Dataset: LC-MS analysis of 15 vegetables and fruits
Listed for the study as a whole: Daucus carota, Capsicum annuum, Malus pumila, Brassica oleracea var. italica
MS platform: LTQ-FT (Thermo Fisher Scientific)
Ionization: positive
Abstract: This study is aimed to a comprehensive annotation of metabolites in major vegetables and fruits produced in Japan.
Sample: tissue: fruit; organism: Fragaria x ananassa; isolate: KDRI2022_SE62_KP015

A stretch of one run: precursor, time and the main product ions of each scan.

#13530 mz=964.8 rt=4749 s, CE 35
709.5 (1.000)
321.2 (0.896)
425.5 (0.715)
898.4 (0.415)
621.5 (0.355)
618.4 (0.274)
381.2 (0.268)
802.6 (0.233)
605.9 (0.170)
806.4 (0.169)
704.9 (0.164)
717.2 (0.137)
310.2 (0.104)

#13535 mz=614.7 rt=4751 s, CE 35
596.1 (1.000)
555.2 (0.807)
597.3 (0.748)
573.3 (0.590)
556.3 (0.485)
572.2 (0.445)
579.4 (0.354)
467.5 (0.188)
557.2 (0.173)
482.4 (0.167)
242.9 (0.135)
285.5 (0.111)
206.4 (0.100)
193.0 (0.096)

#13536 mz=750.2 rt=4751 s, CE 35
661.3 (1.000)
621.5 (0.894)
620.4 (0.864)
411.2 (0.863)
330.9 (0.800)
677.7 (0.780)
325.2 (0.692)
327.0 (0.656)
525.3 (0.572)
704.3 (0.528)
337.4 (0.526)
267.2 (0.519)
608.8 (0.503)
544.9 (0.503)

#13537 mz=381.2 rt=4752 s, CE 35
363.2 (1.000)
321.1 (0.061)
335.2 (0.039)
364.2 (0.034)
323.3 (0.029)
251.1 (0.028)
345.2 (0.027)
353.4 (0.027)
339.4 (0.026)
223.2 (0.026)
338.5 (0.023)
293.3 (0.021)
265.3 (0.021)

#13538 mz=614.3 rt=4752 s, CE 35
555.3 (1.000)
596.3 (0.632)
556.4 (0.387)
568.4 (0.349)
424.3 (0.297)
565.4 (0.262)
571.2 (0.244)
572.4 (0.207)
525.2 (0.170)
292.2 (0.157)
560.1 (0.156)
508.0 (0.153)
597.2 (0.132)
554.4 (0.125)

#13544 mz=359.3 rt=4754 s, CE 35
340.4 (1.000)
341.3 (0.620)
251.3 (0.059)
314.3 (0.041)
105.9 (0.039)
323.3 (0.029)
265.3 (0.025)
315.4 (0.024)

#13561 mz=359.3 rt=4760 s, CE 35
340.5 (1.000)
341.3 (0.387)
314.4 (0.061)
105.9 (0.041)

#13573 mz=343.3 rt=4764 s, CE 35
325.2 (1.000)
307.3 (0.040)

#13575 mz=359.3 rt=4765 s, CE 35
340.4 (1.000)
341.3 (0.492)
314.4 (0.085)
106.0 (0.066)
315.5 (0.021)
251.3 (0.020)

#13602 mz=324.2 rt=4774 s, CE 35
268.1 (1.000)
212.1 (0.034)

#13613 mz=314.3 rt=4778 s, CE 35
296.3 (1.000)

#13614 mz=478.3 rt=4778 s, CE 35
462.1 (1.000)
339.3 (0.564)
338.5 (0.154)
337.4 (0.137)
460.4 (0.071)
419.0 (0.052)
265.2 (0.035)
463.3 (0.023)

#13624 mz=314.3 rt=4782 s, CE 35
296.3 (1.000)
297.2 (0.054)
272.8 (0.028)

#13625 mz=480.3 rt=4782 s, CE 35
462.3 (1.000)
339.3 (0.584)
338.3 (0.198)
461.2 (0.173)
337.4 (0.165)
418.6 (0.051)
265.3 (0.046)
434.4 (0.043)
460.1 (0.034)
449.2 (0.026)
264.2 (0.025)
381.9 (0.024)
419.4 (0.024)
336.7 (0.024)

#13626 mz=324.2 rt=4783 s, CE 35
268.1 (1.000)
212.1 (0.029)

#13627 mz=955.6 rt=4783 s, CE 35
478.1 (1.000)
895.7 (0.351)
804.3 (0.333)
743.6 (0.326)
672.1 (0.269)
877.9 (0.264)
447.1 (0.250)
519.3 (0.228)
460.1 (0.189)
749.3 (0.186)
580.9 (0.178)
937.5 (0.137)
692.7 (0.125)
667.2 (0.115)

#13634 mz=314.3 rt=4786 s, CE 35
296.3 (1.000)
297.2 (0.060)
273.0 (0.026)

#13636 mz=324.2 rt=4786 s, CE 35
268.1 (1.000)
212.1 (0.029)

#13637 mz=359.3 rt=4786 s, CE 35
341.3 (1.000)
340.6 (0.808)
251.1 (0.160)
315.4 (0.067)
271.0 (0.055)
314.4 (0.049)
265.3 (0.048)
255.1 (0.043)
296.4 (0.040)
317.5 (0.032)
285.1 (0.031)
121.0 (0.030)
310.2 (0.026)
229.0 (0.025)

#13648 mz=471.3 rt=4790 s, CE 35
453.4 (1.000)
430.0 (0.750)
425.2 (0.382)
389.3 (0.362)
407.4 (0.304)
299.0 (0.250)
335.3 (0.200)
435.3 (0.195)
415.1 (0.180)
447.5 (0.167)
218.0 (0.166)
227.3 (0.156)
394.0 (0.156)
201.1 (0.132)

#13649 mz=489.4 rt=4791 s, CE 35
472.3 (1.000)
454.3 (0.299)
384.4 (0.141)
428.7 (0.100)
425.8 (0.083)
236.2 (0.069)
473.1 (0.064)
433.6 (0.053)
179.0 (0.040)
422.5 (0.039)
428.1 (0.037)
338.1 (0.036)
444.0 (0.036)
431.7 (0.034)

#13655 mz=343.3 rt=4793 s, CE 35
325.3 (1.000)
307.2 (0.033)

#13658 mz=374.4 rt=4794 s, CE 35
326.3 (1.000)
356.4 (0.580)
338.4 (0.069)
122.0 (0.063)
294.4 (0.031)
312.5 (0.021)

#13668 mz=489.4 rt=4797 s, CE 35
472.2 (1.000)
454.4 (0.516)
453.7 (0.126)
408.2 (0.115)
426.2 (0.099)
444.4 (0.052)
436.5 (0.050)
384.5 (0.046)
428.5 (0.034)
216.0 (0.032)
427.1 (0.024)
227.0 (0.024)
202.3 (0.024)
205.7 (0.023)

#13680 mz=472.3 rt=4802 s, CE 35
454.3 (1.000)
426.2 (0.685)
408.2 (0.656)
425.5 (0.371)
431.1 (0.222)
436.3 (0.143)
201.1 (0.119)
248.6 (0.117)
204.0 (0.104)
455.4 (0.084)
206.1 (0.083)
430.4 (0.076)
219.2 (0.069)
447.0 (0.067)

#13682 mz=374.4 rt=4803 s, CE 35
326.3 (1.000)
356.4 (0.531)
338.4 (0.073)
122.0 (0.061)
312.4 (0.026)
294.3 (0.022)

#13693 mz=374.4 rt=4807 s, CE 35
326.4 (1.000)
356.4 (0.543)
338.5 (0.058)
121.9 (0.039)
312.4 (0.036)
294.4 (0.029)
357.2 (0.024)

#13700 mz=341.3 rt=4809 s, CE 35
323.2 (1.000)
247.2 (0.056)
135.1 (0.047)
121.0 (0.032)
146.9 (0.028)
305.3 (0.022)
149.0 (0.022)
217.1 (0.022)

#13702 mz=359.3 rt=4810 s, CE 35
341.3 (1.000)
340.5 (0.336)
251.2 (0.156)
296.4 (0.109)
265.1 (0.075)
297.4 (0.074)
323.3 (0.055)
247.3 (0.034)
233.2 (0.033)
315.3 (0.030)
339.6 (0.028)
165.0 (0.027)
105.9 (0.026)
316.0 (0.023)

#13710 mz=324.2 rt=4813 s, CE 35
268.1 (1.000)
212.1 (0.033)
